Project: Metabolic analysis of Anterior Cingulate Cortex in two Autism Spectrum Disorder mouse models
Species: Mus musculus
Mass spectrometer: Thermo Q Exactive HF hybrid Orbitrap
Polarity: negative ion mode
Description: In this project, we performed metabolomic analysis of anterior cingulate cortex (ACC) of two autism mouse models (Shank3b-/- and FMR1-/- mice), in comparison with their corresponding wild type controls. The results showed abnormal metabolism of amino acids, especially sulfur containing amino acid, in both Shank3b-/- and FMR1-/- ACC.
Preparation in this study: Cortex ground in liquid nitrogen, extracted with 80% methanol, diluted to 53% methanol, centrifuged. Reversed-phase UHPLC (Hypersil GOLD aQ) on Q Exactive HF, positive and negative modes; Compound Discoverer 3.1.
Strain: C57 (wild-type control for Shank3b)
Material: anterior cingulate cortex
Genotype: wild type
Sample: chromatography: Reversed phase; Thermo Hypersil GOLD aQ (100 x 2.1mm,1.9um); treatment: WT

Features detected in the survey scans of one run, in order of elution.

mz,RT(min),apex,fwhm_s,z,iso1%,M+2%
195.027,12.26,2.3e5,109,-,-,-
241.182,12.26,1.9e5,4,-,-,-
274.062,12.26,1.5e5,18,-,-,-
259.192,12.26,1.2e5,2,-,-,-
278.926,12.26,1.2e5,17,-,-,-
230.055,12.26,2.3e5,13,-,-,-
1294.826,12.26,2.0e5,7,-,-,-
116.931,12.26,1.9e5,3,-,-,-
290.070,12.26,1.1e5,11,-,-,-
174.025,12.27,4.6e5,284,-,-,-
115.945,12.27,3.9e5,7,-,-,-
115.900,12.27,3.5e5,3,-,-,-
133.010,12.27,2.5e5,98,-,-,-
115.926,12.27,2.5e5,8,-,-,-
194.031,12.27,2.4e5,145,-,-,-
307.159,12.27,2.3e5,5,-,-,-
156.945,12.27,2.1e5,13,-,-,-
996.623,12.27,2.0e5,4,-,-,-
1294.664,12.27,2.0e5,8,-,-,-
189.037,12.27,1.8e5,134,-,-,-
132.013,12.27,1.7e5,151,-,-,-
1121.779,12.27,1.3e5,3,-,-,-
132.943,12.27,1.2e5,6,-,-,-
724.316,12.27,1.2e5,2,-,-,-
116.934,12.27,1.1e5,2,-,-,-
216.039,12.28,8.5e5,19,-,-,-
993.153,12.28,2.9e5,7,-,-,-
1055.161,12.28,2.6e5,8,-,-,-
762.079,12.28,2.3e5,4,-,-,-
882.935,12.28,1.7e5,6,-,-,-
152.020,12.28,1.6e5,39,-,-,-
1050.794,12.28,1.5e5,3,-,-,-
885.615,12.28,5.3e5,5,-,-,-
1048.298,12.28,4.3e5,6,-,-,-
993.330,12.28,4.0e5,7,-,-,-
888.716,12.28,3.8e5,9,-,-,-
888.768,12.28,3.5e5,5,-,-,-
1048.672,12.28,3.0e5,5,-,-,-
297.048,12.28,2.6e5,4,-,-,-
931.988,12.28,2.4e5,7,-,-,-
843.978,12.28,2.3e5,3,-,-,-
941.140,12.28,2.2e5,7,-,-,-
844.431,12.28,1.8e5,3,-,-,-
996.503,12.28,1.6e5,6,-,-,-
1295.214,12.28,1.5e5,3,-,-,-
220.036,12.28,1.5e5,12,-,-,-
1206.686,12.28,1.3e5,5,-,-,-
986.575,12.29,7.9e5,4,-,-,-
989.804,12.29,7.6e5,3,-,-,-
838.538,12.29,6.9e5,3,-,-,-
931.876,12.29,6.8e5,3,-,-,-
885.668,12.29,6.7e5,2,-,-,-
934.983,12.29,6.6e5,4,-,-,-
934.704,12.29,6.5e5,3,-,-,-
1122.114,12.29,5.7e5,5,-,-,-
801.128,12.29,5.7e5,3,-,-,-
838.487,12.29,5.4e5,4,-,-,-
989.982,12.29,5.4e5,5,-,-,-
841.384,12.29,5.4e5,2,-,-,-
882.777,12.29,5.3e5,5,-,-,-
882.565,12.29,5.2e5,5,-,-,-
798.560,12.29,5.2e5,3,-,-,-
1052.046,12.29,5.1e5,3,-,-,-
990.099,12.29,5.1e5,6,-,-,-
986.693,12.29,4.9e5,3,-,-,-
1122.045,12.29,4.9e5,5,-,-,-
990.276,12.29,4.7e5,2,-,-,-
937.978,12.29,4.4e5,6,-,-,-
353.234,12.29,4.4e5,4,-,-,-
1202.194,12.29,4.1e5,4,-,-,-
993.389,12.29,3.9e5,6,-,-,-
882.513,12.29,3.9e5,5,-,-,-
931.486,12.29,3.8e5,3,3,124,-
1202.406,12.29,3.8e5,6,-,-,-
1118.254,12.29,3.7e5,5,-,-,-
1295.054,12.29,3.4e5,3,-,-,-
844.229,12.29,3.4e5,6,-,-,-
882.829,12.29,3.4e5,5,-,-,-
934.038,12.29,3.2e5,5,-,-,-
1206.471,12.29,3.1e5,7,-,-,-
803.886,12.29,2.9e5,6,-,-,-
838.287,12.29,2.9e5,5,-,-,-
841.084,12.29,2.8e5,2,2,94,-
986.927,12.29,2.8e5,6,-,-,-
801.030,12.29,2.7e5,5,3,107,-
838.688,12.29,2.6e5,5,-,-,-
1052.290,12.29,2.6e5,4,-,-,-
844.129,12.29,2.6e5,6,-,-,-
933.871,12.29,2.6e5,6,-,-,-
801.270,12.29,2.6e5,7,-,-,-
1121.848,12.29,2.6e5,5,3,242,-
885.350,12.29,2.6e5,5,-,-,-
988.862,12.29,2.6e5,3,-,-,-
798.655,12.29,2.5e5,6,-,-,-
938.312,12.29,2.4e5,6,-,-,-
888.453,12.29,2.3e5,9,-,-,-
1126.240,12.29,2.3e5,3,-,-,-
840.334,12.29,2.2e5,6,-,-,-
1052.169,12.29,2.2e5,3,-,-,-
844.330,12.29,2.2e5,5,-,-,-
1055.287,12.29,2.2e5,7,2,97,-
1206.544,12.29,2.1e5,9,-,-,-
309.208,12.29,2.1e5,5,-,-,-
764.893,12.29,2.1e5,3,-,-,-
882.409,12.29,2.1e5,4,-,-,-
933.928,12.29,2.0e5,5,-,-,-
882.985,12.29,1.6e5,4,-,-,-
841.030,12.29,1.5e5,2,-,-,-
1205.117,12.29,1.4e5,5,-,-,-
801.413,12.29,1.4e5,4,-,-,-
1129.974,12.29,1.2e5,4,-,-,-
193.031,12.29,1.1e5,10,-,-,-
117.920,12.30,8.5e5,217,-,-,-
885.561,12.30,6.2e5,3,-,-,-
990.159,12.30,5.7e5,5,-,-,-
1051.981,12.30,5.7e5,4,-,-,-
885.719,12.30,5.7e5,6,-,-,-
1051.793,12.30,5.5e5,4,-,-,-
938.090,12.30,5.2e5,5,-,-,-
885.826,12.30,5.1e5,6,-,-,-
1048.361,12.30,4.8e5,3,-,-,-
934.760,12.30,4.7e5,3,3,124,-
938.034,12.30,4.7e5,5,-,-,-
838.386,12.30,4.6e5,5,-,-,-
986.634,12.30,4.6e5,3,-,-,-
888.559,12.30,4.3e5,4,-,-,-
1055.476,12.30,4.3e5,2,-,-,-
986.457,12.30,4.2e5,4,-,-,-
841.283,12.30,4.1e5,6,-,-,-
1202.265,12.30,4.0e5,6,-,-,-
801.222,12.30,3.9e5,4,-,-,-
801.174,12.30,3.8e5,5,-,-,-
1055.601,12.30,3.6e5,4,-,-,-
798.511,12.30,3.3e5,5,-,-,-
993.094,12.30,3.2e5,7,-,-,-
885.403,12.30,3.2e5,4,-,-,-
379.217,12.30,3.1e5,5,-,-,-
798.416,12.30,3.0e5,3,-,-,-
1121.914,12.30,2.9e5,5,3,151,-
1198.271,12.30,2.8e5,4,-,-,-
266.018,12.30,2.7e5,8,-,-,-
798.703,12.30,2.7e5,4,-,-,-
1198.487,12.30,2.6e5,4,-,-,-
937.035,12.30,2.6e5,3,-,-,-
1048.549,12.30,2.5e5,5,-,-,-
844.280,12.30,2.5e5,8,-,-,-
1118.453,12.30,2.5e5,6,-,-,-
267.014,12.30,2.4e5,8,-,-,-
934.649,12.30,2.3e5,4,-,-,-
1055.225,12.30,2.3e5,9,-,-,-
1120.781,12.30,2.3e5,5,-,-,-
1198.342,12.30,2.2e5,5,-,-,-
101.925,12.30,2.2e5,123,-,-,-
989.160,12.30,2.1e5,8,-,-,-
1299.359,12.30,2.0e5,4,-,-,-
992.331,12.30,1.8e5,6,-,-,-
801.461,12.30,1.8e5,4,-,-,-
729.032,12.30,1.6e5,3,-,-,-
764.622,12.30,1.5e5,5,-,-,-
1054.292,12.30,1.5e5,5,-,-,-
935.317,12.30,1.4e5,5,2,103,-
221.032,12.30,1.4e5,10,-,-,-
255.161,12.30,1.2e5,7,-,-,-
479.211,12.30,1.2e5,4,-,-,-
215.043,12.30,1.1e5,14,-,-,-
882.725,12.30,7.6e5,3,-,-,-
217.004,12.30,7.3e5,10,-,-,-
990.041,12.30,7.1e5,4,-,-,-
931.764,12.30,6.4e5,5,-,-,-
882.671,12.30,6.4e5,3,-,-,-
986.516,12.30,5.9e5,3,-,-,-
841.333,12.30,5.5e5,4,-,-,-
934.816,12.30,5.5e5,5,3,97,-
841.183,12.30,5.4e5,4,-,-,-
445.188,12.30,5.3e5,5,-,-,-
986.810,12.30,5.2e5,3,-,-,-
931.597,12.30,5.0e5,6,3,102,-
931.709,12.30,5.0e5,6,-,-,-
989.744,12.30,4.9e5,3,-,-,-
882.460,12.30,4.9e5,3,-,-,-
1051.667,12.30,4.9e5,4,-,-,-
931.653,12.30,4.8e5,6,-,-,-
838.437,12.30,4.8e5,4,-,-,-
1055.413,12.30,4.7e5,6,-,-,-
882.882,12.30,4.7e5,4,-,-,-
841.434,12.30,4.6e5,4,-,-,-
841.233,12.30,4.5e5,4,-,-,-
798.464,12.30,4.3e5,2,-,-,-
838.588,12.30,4.3e5,4,-,-,-
1125.642,12.30,4.3e5,5,-,-,-
986.752,12.30,3.9e5,5,-,-,-
841.132,12.30,3.8e5,3,-,-,-
1048.237,12.30,3.7e5,3,-,-,-
1206.259,12.30,3.7e5,5,-,-,-
1051.856,12.30,3.7e5,6,-,-,-
993.271,12.30,3.6e5,7,-,-,-
1055.541,12.30,3.6e5,5,-,-,-
993.567,12.30,3.4e5,4,-,-,-
801.079,12.30,3.4e5,3,-,-,-
1202.122,12.30,3.2e5,5,-,-,-
